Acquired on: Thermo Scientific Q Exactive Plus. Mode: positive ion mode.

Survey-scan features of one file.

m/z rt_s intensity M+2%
131.9740 1088 1.5e6 -
110.0246 1088 7.7e5 -
98.5157 1088 7.0e5 -
195.9931 1088 5.4e5 -
200.9952 1093 1.8e6 -
199.9749 1093 5.1e5 -
84.0808 1094 2.0e6 -
158.0026 1094 4.7e5 -
154.9899 1105 3.1e6 -
158.9611 1106 1.7e6 -
114.0911 1108 3.9e6 -
154.9899 1111 2.1e6 -
114.0911 1112 3.7e6 -
113.9634 1115 4.2e6 -
158.9610 1117 2.2e6 -
114.0911 1122 3.1e6 -
158.9610 1128 2.3e6 -
88.0756 1132 1.1e6 -
114.0911 1135 2.5e6 -
98.5118 1139 3.6e6 -
98.5118 1144 3.5e6 -
88.0756 1144 1.1e6 -
118.0859 1148 3.0e6 -
88.0756 1151 1.0e6 -
118.0860 1156 2.9e6 -
158.9611 1156 2.2e6 -
118.0859 1159 2.8e6 -
158.9611 1160 2.3e6 -
113.9635 1164 1.8e6 -
118.0860 1166 2.9e6 -
158.9611 1173 2.2e6 -
113.9635 1175 1.8e6 -
